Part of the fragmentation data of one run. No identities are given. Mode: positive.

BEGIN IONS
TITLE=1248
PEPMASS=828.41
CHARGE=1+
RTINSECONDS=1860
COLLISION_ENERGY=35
412.29 8
485.41 6
600.27 13
658.32 13
679.17 8
692.10 8
711.33 10
713.55 29
714.27 12
721.55 8
755.52 9
756.36 7
764.32 11
765.24 8
769.60 7
779.05 7
779.78 8
782.08 17
783.46 9
790.16 9
791.47 7
792.18 59
800.43 11
808.21 13
809.20 7
809.95 100
810.67 70
811.50 7
END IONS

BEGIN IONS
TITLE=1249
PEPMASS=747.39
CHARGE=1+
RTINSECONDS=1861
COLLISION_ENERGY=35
265.94 10
303.15 9
384.09 15
390.31 12
418.09 36
427.03 12
503.95 15
526.21 20
538.17 9
570.02 30
571.07 10
610.93 10
627.15 24
632.25 28
632.90 50
653.12 9
674.99 19
683.58 10
693.28 10
700.61 9
701.25 17
708.90 10
710.97 22
727.01 20
728.33 36
729.12 100
730.15 67
731.01 9
END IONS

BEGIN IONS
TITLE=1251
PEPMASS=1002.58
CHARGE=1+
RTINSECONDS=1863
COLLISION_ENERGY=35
584.38 5
597.28 4
602.34 4
628.21 4
665.44 5
683.25 9
729.40 6
746.31 4
749.27 5
764.34 16
765.55 5
767.33 6
778.37 7
782.35 31
785.43 4
790.30 4
796.35 18
800.36 40
814.48 21
877.33 36
878.48 5
887.90 5
895.42 57
896.49 8
913.46 100
965.83 5
966.64 7
984.41 29
END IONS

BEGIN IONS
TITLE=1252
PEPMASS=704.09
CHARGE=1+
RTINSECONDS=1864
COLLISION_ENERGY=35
233.96 10
259.96 7
332.02 9
334.04 18
469.17 8
493.13 79
495.06 63
527.16 32
543.04 100
544.21 7
567.73 9
569.02 9
590.04 13
597.05 14
613.23 8
615.29 11
645.09 17
657.76 9
659.84 12
665.68 14
667.23 7
668.05 16
674.70 7
685.21 25
685.99 66
687.12 50
688.26 8
694.75 8
END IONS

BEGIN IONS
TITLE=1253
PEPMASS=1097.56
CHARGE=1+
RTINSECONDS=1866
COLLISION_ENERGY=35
324.17 11
388.48 4
395.19 32
459.41 6
466.30 14
494.30 46
537.44 6
565.33 35
608.63 4
618.49 3
636.32 21
638.95 9
654.64 9
685.52 4
710.26 13
764.36 15
781.21 5
782.44 100
791.31 3
809.31 19
880.37 13
933.44 3
951.46 4
960.72 4
982.81 12
1061.11 5
1078.43 11
1079.64 28
END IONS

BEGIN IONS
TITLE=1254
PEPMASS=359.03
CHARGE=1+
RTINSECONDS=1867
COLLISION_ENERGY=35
147.11 5
201.10 27
202.14 5
227.15 4
229.03 69
230.13 9
243.72 5
244.96 26
246.13 7
265.08 4
269.30 4
270.02 4
271.12 4
312.17 7
313.12 6
314.05 4
314.97 8
323.26 7
327.13 5
328.20 7
329.32 7
330.18 39
331.11 8
339.13 10
340.08 49
340.99 100
342.09 6
358.98 10
END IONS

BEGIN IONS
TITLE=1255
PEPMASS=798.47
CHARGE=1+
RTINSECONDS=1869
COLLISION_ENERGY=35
340.21 7
411.20 13
510.24 9
553.42 11
581.44 7
652.38 9
661.68 7
666.00 6
669.31 6
683.99 26
685.01 8
725.26 7
726.13 6
739.72 6
751.87 15
759.97 12
761.23 6
762.04 19
764.23 6
765.89 6
774.37 16
775.94 8
776.91 9
778.04 19
779.27 35
780.17 100
781.14 26
788.32 15
END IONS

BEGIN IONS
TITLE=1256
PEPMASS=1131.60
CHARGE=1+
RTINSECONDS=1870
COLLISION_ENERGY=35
411.30 11
459.48 10
482.00 8
563.63 8
581.56 13
650.32 18
652.16 8
696.12 11
767.41 14
798.49 10
814.98 8
838.19 10
843.37 14
869.58 100
914.52 22
975.91 13
985.61 27
1003.06 29
1016.73 23
1049.61 8
1058.30 9
1059.45 11
1087.76 8
1096.22 11
1110.74 32
1112.73 40
1113.46 41
1114.52 12
END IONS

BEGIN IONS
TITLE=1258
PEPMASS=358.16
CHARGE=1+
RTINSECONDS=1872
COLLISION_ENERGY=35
201.16 64
211.05 7
227.15 3
228.99 100
244.97 75
269.05 2
271.13 3
294.06 9
298.18 2
311.25 7
312.09 18
321.86 6
323.10 2
327.28 12
328.68 10
329.35 39
330.16 20
339.35 24
340.13 73
341.18 7
END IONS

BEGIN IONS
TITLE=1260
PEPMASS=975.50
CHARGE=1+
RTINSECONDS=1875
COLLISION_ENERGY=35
344.21 23
358.11 15
390.30 53
397.10 13
413.20 17
495.00 11
511.50 14
512.31 56
519.26 24
526.18 26
556.18 10
586.40 13
625.22 49
632.40 95
637.18 13
640.18 14
655.38 33
673.25 28
726.33 11
736.51 16
747.41 86
754.32 57
772.31 27
811.46 12
829.43 11
939.62 27
956.51 14
957.45 100
END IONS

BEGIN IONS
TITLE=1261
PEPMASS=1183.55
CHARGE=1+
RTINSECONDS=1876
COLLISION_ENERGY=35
526.20 9
552.28 3
641.31 4
654.42 14
766.43 2
769.41 5
794.44 9
940.53 22
1037.52 8
1038.58 9
1050.60 5
1055.52 100
1068.05 4
1068.68 32
1147.64 5
1148.57 3
1165.50 47
1166.63 19
END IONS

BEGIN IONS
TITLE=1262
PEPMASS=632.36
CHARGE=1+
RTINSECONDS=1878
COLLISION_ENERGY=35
204.11 20
243.06 12
303.24 18
312.18 19
330.18 16
355.29 8
372.05 6
383.13 21
390.32 100
411.25 27
429.08 6
458.15 7
468.25 7
486.24 9
504.40 6
518.06 7
519.32 6
586.05 6
596.24 26
597.41 12
604.44 10
607.63 10
613.55 60
614.40 89
616.45 11
622.25 54
623.02 80
623.86 13
END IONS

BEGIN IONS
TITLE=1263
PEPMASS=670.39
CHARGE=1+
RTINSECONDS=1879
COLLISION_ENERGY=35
442.28 8
454.66 6
455.34 6
465.24 17
466.32 6
469.62 5
470.40 12
513.36 49
524.40 18
541.30 87
552.08 6
553.76 13
554.40 41
555.50 27
570.28 48
571.39 22
598.06 7
623.94 5
624.94 5
625.64 9
626.59 7
634.05 15
640.38 7
642.49 100
649.80 6
652.14 100
653.41 40
660.86 10
END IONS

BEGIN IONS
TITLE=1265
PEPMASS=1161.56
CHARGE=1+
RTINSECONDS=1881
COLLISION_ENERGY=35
355.24 11
390.25 24
454.07 33
519.28 18
583.24 17
599.21 10
632.42 50
643.23 25
655.31 10
698.19 65
712.14 17
747.50 29
754.30 17
772.28 27
811.41 27
823.31 11
841.27 41
858.81 13
859.47 18
876.42 15
922.44 15
940.33 42
958.48 12
975.49 15
1046.54 100
1125.59 18
1143.58 90
1144.57 72
END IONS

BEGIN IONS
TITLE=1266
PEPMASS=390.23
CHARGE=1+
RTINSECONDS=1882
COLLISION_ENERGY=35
129.08 23
130.11 4
141.09 3
147.11 7
159.28 3
169.14 4
186.05 42
186.99 9
204.12 100
303.22 5
337.19 20
349.05 2
354.14 6
355.17 6
360.24 2
371.11 3
372.06 17
373.01 4
END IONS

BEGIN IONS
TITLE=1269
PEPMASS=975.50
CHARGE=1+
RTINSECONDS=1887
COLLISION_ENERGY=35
344.23 14
390.33 47
457.25 9
469.24 10
501.42 10
511.36 12
512.27 47
519.28 16
524.04 13
526.14 22
586.16 12
625.15 46
632.48 95
637.21 11
640.42 13
655.46 25
665.16 9
673.25 21
726.27 11
736.32 17
747.44 68
754.37 46
772.25 25
860.66 16
938.70 11
939.50 34
956.59 23
957.52 100
END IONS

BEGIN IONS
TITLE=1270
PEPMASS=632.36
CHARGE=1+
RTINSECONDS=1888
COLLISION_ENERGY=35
204.13 14
243.16 10
303.20 18
312.13 18
354.57 7
372.25 12
383.15 14
390.24 98
401.27 7
411.11 28
458.15 10
517.94 16
519.19 11
538.96 7
574.26 10
578.16 6
585.82 7
587.90 14
596.20 29
597.39 7
604.71 7
608.25 9
612.17 12
613.70 77
614.60 100
616.63 7
622.44 35
623.07 54
END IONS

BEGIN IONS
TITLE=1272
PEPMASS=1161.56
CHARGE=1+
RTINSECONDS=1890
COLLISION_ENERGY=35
354.97 14
390.28 28
454.10 32
487.17 8
519.35 15
526.17 11
583.18 20
599.15 11
632.53 44
643.31 23
657.14 9
698.20 62
712.10 14
747.40 25
754.38 12
772.35 28
811.20 28
841.36 30
859.38 23
876.61 16
922.36 19
940.38 40
958.56 10
975.69 14
1046.54 100
1125.69 17
1143.51 84
1144.64 69
END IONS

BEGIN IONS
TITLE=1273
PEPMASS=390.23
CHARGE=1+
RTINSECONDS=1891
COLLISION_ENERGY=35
129.00 28
129.99 5
141.11 4
147.10 9
158.97 4
169.08 5
186.04 41
187.01 10
204.11 100
244.18 2
303.33 4
325.24 3
337.27 21
346.00 4
347.15 2
348.91 3
354.15 6
355.22 7
360.41 3
371.23 6
372.04 23
372.98 7
389.90 2
END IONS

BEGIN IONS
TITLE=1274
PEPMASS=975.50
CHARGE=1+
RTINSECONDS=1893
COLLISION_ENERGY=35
344.16 17
390.31 63
397.10 11
427.00 12
487.10 14
494.10 10
511.56 14
512.22 46
519.39 16
526.19 34
586.07 13
614.36 10
625.07 37
632.44 99
641.28 11
655.16 47
673.36 27
744.36 21
747.43 90
754.35 44
772.41 24
811.39 12
861.16 13
939.59 25
954.75 10
955.71 13
956.72 36
957.56 100
END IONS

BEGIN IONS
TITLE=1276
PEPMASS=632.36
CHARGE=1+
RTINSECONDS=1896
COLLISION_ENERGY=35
204.15 16
242.97 14
303.30 9
312.20 25
330.18 7
383.26 16
390.28 90
401.17 7
411.14 19
468.16 15
504.22 7
517.79 13
538.02 13
560.00 7
566.80 6
586.15 12
588.10 8
596.15 35
597.16 13
612.01 15
613.82 100
614.57 63
615.21 8
616.56 6
617.56 6
622.05 10
622.74 33
623.40 28
END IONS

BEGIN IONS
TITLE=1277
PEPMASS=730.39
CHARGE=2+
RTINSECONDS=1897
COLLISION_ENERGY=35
390.20 21
414.37 27
584.28 69
616.43 17
617.07 18
632.36 48
633.43 18
645.59 90
674.14 34
674.99 16
712.13 84
712.90 78
713.51 57
721.61 41
747.35 27
828.38 28
876.56 100
877.56 35
975.57 46
976.53 27
1046.58 53
1047.49 30
1070.58 20
1161.54 58
1162.60 39
1238.55 16
1256.63 27
1257.69 16
END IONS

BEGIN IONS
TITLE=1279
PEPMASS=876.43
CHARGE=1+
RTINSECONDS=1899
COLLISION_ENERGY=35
303.28 3
340.05 2
358.01 3
390.22 12
413.17 8
469.22 4
497.97 2
519.35 4
526.26 6
538.13 3
556.16 4
609.13 2
614.21 2
627.37 2
632.47 44
637.16 5
645.29 2
655.25 8
673.48 4
712.28 4
730.37 2
747.48 5
839.78 2
840.57 7
857.81 14
858.49 100
END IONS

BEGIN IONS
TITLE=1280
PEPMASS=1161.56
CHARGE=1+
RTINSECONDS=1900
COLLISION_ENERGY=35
354.98 15
390.23 22
454.09 27
512.23 10
519.35 12
583.36 20
597.19 10
599.17 10
632.41 45
643.25 24
698.14 51
747.49 21
754.22 13
772.30 31
811.43 24
823.34 12
841.32 38
859.35 17
876.53 14
922.23 14
940.44 37
975.51 11
1015.26 10
1046.51 100
1125.68 13
1142.89 13
1143.68 73
1144.63 61
END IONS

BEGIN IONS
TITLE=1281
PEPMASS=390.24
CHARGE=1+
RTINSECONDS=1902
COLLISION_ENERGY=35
129.04 26
130.08 5
141.11 3
147.15 8
159.08 6
169.05 3
186.06 46
187.07 10
204.15 100
243.97 4
275.18 4
297.04 3
303.40 4
332.98 2
337.18 18
346.05 2
347.04 2
349.02 3
354.18 7
355.26 7
360.47 2
371.25 6
372.00 36
372.97 12
END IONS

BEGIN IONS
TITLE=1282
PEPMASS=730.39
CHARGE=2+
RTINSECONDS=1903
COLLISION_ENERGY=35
390.16 18
414.32 21
485.42 12
584.48 31
585.53 12
615.80 26
632.44 22
645.58 61
673.92 20
694.08 22
695.20 11
711.26 21
712.15 100
713.24 42
721.68 12
747.38 15
828.46 14
876.41 57
877.49 17
975.54 39
1046.57 45
1047.54 12
1070.42 17
1071.58 10
1161.62 57
1162.69 17
1256.73 24
1257.79 11
END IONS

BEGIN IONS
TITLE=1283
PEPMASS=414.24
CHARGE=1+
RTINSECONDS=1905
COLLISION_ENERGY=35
129.00 10
150.13 6
188.17 5
226.03 18
244.19 28
280.21 15
283.28 10
285.03 6
299.07 29
301.20 10
321.06 6
325.32 5
327.03 18
329.16 16
352.29 10
356.09 4
368.07 5
370.27 10
371.08 7
372.96 11
377.23 5
378.13 13
379.05 6
386.20 6
394.10 11
395.76 100
396.49 98
397.51 6
END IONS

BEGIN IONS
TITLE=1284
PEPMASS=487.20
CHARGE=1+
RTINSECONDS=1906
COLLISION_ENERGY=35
243.11 19
294.06 3
321.89 3
339.97 18
356.30 3
357.94 9
358.92 3
370.46 3
371.40 3
373.20 5
390.58 5
392.98 11
396.42 7
397.28 14
398.18 4
414.82 5
423.27 4
429.00 3
441.05 7
442.29 4
443.15 9
448.93 5
451.08 18
459.21 14
466.90 6
467.94 6
468.92 100
469.96 10
END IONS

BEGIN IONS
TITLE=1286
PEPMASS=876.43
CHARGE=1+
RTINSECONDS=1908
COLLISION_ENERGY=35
303.28 3
390.27 12
396.06 3
413.23 7
468.63 2
469.28 3
519.26 4
526.21 7
538.23 3
541.25 2
542.26 2
556.08 4
627.29 2
632.50 41
637.32 4
655.31 10
673.31 5
712.32 3
747.39 5
761.73 2
839.73 3
840.44 4
857.78 16
858.48 100
END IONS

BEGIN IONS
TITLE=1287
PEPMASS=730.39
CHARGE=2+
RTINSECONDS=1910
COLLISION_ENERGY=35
390.31 19
414.11 29
501.33 14
519.22 17
584.46 41
615.89 37
632.42 41
637.00 17
645.61 90
673.91 34
693.84 36
710.13 18
711.69 90
712.59 94
713.44 25
747.43 27
828.51 21
876.49 100
877.64 17
941.65 17
975.47 57
976.52 21
1046.56 54
1047.71 25
1070.40 32
1161.52 52
1162.60 26
1256.63 23
END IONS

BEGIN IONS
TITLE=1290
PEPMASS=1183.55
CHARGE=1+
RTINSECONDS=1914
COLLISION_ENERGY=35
526.32 9
541.59 2
641.43 4
654.39 9
769.39 8
794.47 7
940.47 21
980.58 2
1037.59 10
1038.65 7
1050.52 5
1055.55 100
1068.67 42
1147.24 7
1164.49 3
1165.63 40
1166.58 18
END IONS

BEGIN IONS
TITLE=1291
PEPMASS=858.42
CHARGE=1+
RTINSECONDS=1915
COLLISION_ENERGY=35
340.07 5
390.25 8
469.29 7
519.70 7
538.44 5
596.45 5
614.51 5
632.41 9
637.36 9
647.11 7
650.22 4
653.74 4
673.44 4
722.68 5
730.16 6
743.75 14
785.85 5
794.76 5
809.06 4
811.77 9
813.05 5
813.97 5
821.81 14
822.50 13
828.74 5
837.80 9
839.42 22
840.47 100
END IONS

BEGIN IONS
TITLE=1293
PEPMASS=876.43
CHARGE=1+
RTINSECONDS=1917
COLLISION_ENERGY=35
390.29 11
412.47 2
413.26 7
469.16 3
526.36 6
538.25 3
541.16 3
556.06 3
632.34 33
637.07 3
655.40 7
673.38 4
712.43 3
747.35 6
761.81 5
829.67 2
839.54 3
840.41 5
858.36 100
859.29 2
END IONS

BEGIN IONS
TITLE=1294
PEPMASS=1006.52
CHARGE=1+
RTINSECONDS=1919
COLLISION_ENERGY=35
389.24 15
429.17 3
488.18 11
557.38 8
560.43 3
575.46 3
639.46 3
655.89 10
656.49 34
670.33 14
674.38 9
688.44 14
725.31 17
743.44 6
775.55 3
803.43 9
820.40 100
838.38 43
856.41 23
874.47 6
891.75 5
916.00 3
970.08 5
971.20 5
975.45 3
987.30 3
988.47 13
989.56 12
END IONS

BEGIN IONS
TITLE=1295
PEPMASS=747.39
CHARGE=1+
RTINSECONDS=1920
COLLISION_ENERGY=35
266.07 12
303.11 17
358.11 14
390.34 54
397.00 20
409.12 11
417.98 16
427.13 34
498.03 18
503.98 13
519.29 21
526.24 43
535.43 9
538.13 10
569.99 19
583.26 10
611.03 8
632.02 24
632.67 83
701.02 15
702.99 12
708.83 8
711.27 38
718.86 8
726.99 20
728.69 80
729.57 100
730.45 45
END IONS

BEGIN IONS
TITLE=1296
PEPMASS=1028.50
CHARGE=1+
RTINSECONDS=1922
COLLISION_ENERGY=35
868.45 6
896.44 4
913.72 3
914.64 5
939.55 4
983.82 2
998.47 3
1009.80 5
1011.57 100
END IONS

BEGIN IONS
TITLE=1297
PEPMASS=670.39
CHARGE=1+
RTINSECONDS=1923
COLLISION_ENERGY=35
470.24 16
512.62 8
513.37 28
524.35 10
534.70 6
541.35 74
554.29 27
555.41 13
556.18 19
570.29 17
571.32 15
575.99 12
598.05 11
599.31 7
623.80 10
624.60 11
625.71 11
626.62 10
631.72 6
633.19 6
634.10 23
640.30 6
642.35 65
649.91 14
651.43 20
652.17 100
653.28 42
660.95 15
END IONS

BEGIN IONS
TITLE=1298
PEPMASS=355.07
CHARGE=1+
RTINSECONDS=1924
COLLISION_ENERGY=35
241.06 2
247.10 3
261.06 3
266.97 100
284.33 3
285.05 9
295.18 2
296.96 2
308.97 3
311.19 5
313.79 4
318.95 2
327.20 2
335.08 3
336.35 7
337.05 46
338.14 4
339.13 6
354.73 5
END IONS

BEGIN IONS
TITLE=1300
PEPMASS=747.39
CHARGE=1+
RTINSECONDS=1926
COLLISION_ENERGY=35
243.28 7
303.36 7
358.09 11
390.23 25
418.13 9
427.24 27
445.17 7
498.21 7
519.37 18
526.26 18
535.32 20
538.22 9
570.11 10
583.42 8
610.89 6
627.03 6
632.61 76
672.80 6
675.04 7
687.37 7
701.01 7
702.20 8
703.01 8
710.58 9
711.34 18
726.88 11
729.07 100
730.30 53
END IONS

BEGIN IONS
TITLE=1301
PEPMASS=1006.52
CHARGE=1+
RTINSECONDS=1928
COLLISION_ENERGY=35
389.21 11
488.28 11
557.14 7
571.33 4
575.43 4
655.77 5
656.44 48
670.40 15
674.29 12
687.93 4
688.56 3
725.17 12
743.54 5
757.30 4
802.95 9
819.81 5
820.41 100
838.37 52
856.41 17
874.43 13
891.85 9
947.03 4
960.16 3
970.00 4
971.24 6
988.00 17
988.80 8
989.60 7
END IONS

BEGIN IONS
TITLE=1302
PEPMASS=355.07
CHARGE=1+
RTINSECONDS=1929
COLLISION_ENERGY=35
247.11 4
261.07 3
266.94 100
269.09 2
283.21 3
284.89 14
309.21 4
311.15 5
314.11 4
319.15 2
320.05 2
326.28 4
327.16 3
335.66 4
337.02 51
338.23 3
339.21 5
355.12 2
END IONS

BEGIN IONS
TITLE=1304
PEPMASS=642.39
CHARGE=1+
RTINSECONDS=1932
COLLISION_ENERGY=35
453.46 9
513.41 12
524.46 20
527.86 19
541.41 36
548.06 9
549.08 12
562.03 6
567.42 6
569.45 7
570.29 8
579.04 8
588.23 6
595.92 12
598.00 14
605.96 33
607.03 9
611.95 11
614.22 8
615.38 6
622.04 8
623.15 12
624.01 100
624.78 29
625.41 46
631.86 11
632.72 12
633.56 6
END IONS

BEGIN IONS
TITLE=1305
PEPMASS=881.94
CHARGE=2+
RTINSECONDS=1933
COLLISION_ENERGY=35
630.54 15
648.06 94
665.40 75
666.47 20
670.36 15
705.64 32
745.69 39
767.21 17
768.17 34
769.42 32
838.47 15
843.97 15
845.88 38
846.60 16
851.91 19
854.73 94
861.68 21
863.70 84
864.47 71
865.50 21
1098.51 100
1099.69 68
1375.69 28
1461.81 15
1488.71 42
1489.65 27
1616.87 20
1617.72 18
END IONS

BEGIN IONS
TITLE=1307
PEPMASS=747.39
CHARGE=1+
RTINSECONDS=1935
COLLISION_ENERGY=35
303.18 6
352.04 5
390.29 18
397.21 6
412.20 7
417.85 14
427.14 19
445.09 10
504.01 6
519.48 12
526.32 27
535.36 6
570.04 7
601.32 6
627.23 7
631.91 13
632.62 55
700.79 8
702.52 7
703.37 7
711.02 23
711.94 9
717.50 7
719.24 5
727.36 6
728.23 8
729.14 100
730.25 30
END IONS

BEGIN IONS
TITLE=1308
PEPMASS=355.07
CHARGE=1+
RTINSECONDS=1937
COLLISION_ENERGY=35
239.11 3
240.16 3
241.00 2
247.05 2
260.95 3
265.82 3
267.05 100
268.96 4
284.93 17
286.91 2
295.03 2
297.00 2
308.78 4
311.15 5
314.13 3
319.04 4
326.98 4
334.83 2
336.31 10
337.04 46
338.08 4
339.05 4
354.90 3
END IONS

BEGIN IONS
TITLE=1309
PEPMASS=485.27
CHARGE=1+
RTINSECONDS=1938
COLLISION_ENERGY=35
226.22 4
281.26 4
315.18 4
348.85 3
352.28 3
357.12 5
370.31 20
370.94 4
372.13 6
390.92 9
396.23 57
400.27 12
412.95 5
421.96 3
422.86 5
426.90 4
428.09 4
439.18 8
441.08 14
442.12 4
448.98 16
449.93 4
450.66 4
457.30 7
465.15 10
466.35 16
467.05 100
468.12 17
END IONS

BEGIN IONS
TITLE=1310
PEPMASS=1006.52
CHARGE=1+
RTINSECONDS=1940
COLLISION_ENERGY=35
389.31 6
488.23 12
556.71 4
557.44 6
560.56 4
570.96 4
575.18 4
656.45 39
670.25 11
688.31 13
725.18 9
743.45 5
803.43 10
820.42 100
821.34 6
838.32 30
855.95 9
856.60 16
870.27 5
874.63 5
891.76 10
912.27 4
959.68 5
970.09 18
986.04 8
987.47 11
988.38 21
989.46 12
END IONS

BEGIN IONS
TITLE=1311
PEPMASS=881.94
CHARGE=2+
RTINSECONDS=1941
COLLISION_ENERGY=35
639.55 14
647.99 59
666.73 15
745.28 19
746.22 14
748.55 16
766.78 34
767.89 55
769.63 26
785.02 14
810.16 13
822.15 23
835.93 40
837.43 23
844.89 23
845.78 25
848.86 15
853.66 35
854.56 73
860.25 14
861.54 16
862.55 46
863.53 97
864.19 100
1098.51 69
1261.85 13
1375.54 17
1488.69 29
END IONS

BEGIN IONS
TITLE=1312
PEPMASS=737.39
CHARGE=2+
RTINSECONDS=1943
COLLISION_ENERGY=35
414.14 6
584.06 6
600.95 21
622.95 28
642.93 5
643.87 7
647.47 7
649.24 6
652.33 14
664.79 11
678.02 8
684.15 6
688.89 5
691.08 17
691.94 9
692.83 11
693.72 6
698.97 10
700.79 31
701.84 7
708.98 8
717.11 17
718.96 100
720.22 17
828.56 6
890.43 9
989.50 8
1060.40 13
END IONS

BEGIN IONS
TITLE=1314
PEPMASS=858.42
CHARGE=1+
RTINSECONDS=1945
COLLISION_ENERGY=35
469.05 12
538.09 12
629.86 10
632.43 11
647.15 15
683.05 11
721.99 24
725.31 12
730.71 14
743.93 74
744.93 14
763.61 10
764.52 10
770.04 11
785.78 18
789.29 11
794.55 12
798.76 18
812.01 21
813.97 20
821.81 53
828.18 10
831.45 10
835.22 14
837.89 46
839.63 100
840.50 100
841.24 17
END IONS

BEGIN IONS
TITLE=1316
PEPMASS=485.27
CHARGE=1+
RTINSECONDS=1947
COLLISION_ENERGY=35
315.12 6
349.06 3
352.08 3
368.80 3
370.27 18
371.05 9
372.22 4
389.03 3
390.98 12
395.78 9
396.44 31
400.19 9
413.05 6
413.88 4
424.68 5
425.93 4
427.06 8
438.98 9
441.16 12
442.12 5
448.40 5
449.08 11
450.22 5
455.02 3
456.41 4
465.03 11
466.98 100
467.89 19
END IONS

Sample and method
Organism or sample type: Homo sapiens
Acquired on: Thermo LTQ XL
Treatment: exercise on treadmill
Fraction: gel slice 10
Material: sweat
Method: gel loaded with 175ug_Peptide
This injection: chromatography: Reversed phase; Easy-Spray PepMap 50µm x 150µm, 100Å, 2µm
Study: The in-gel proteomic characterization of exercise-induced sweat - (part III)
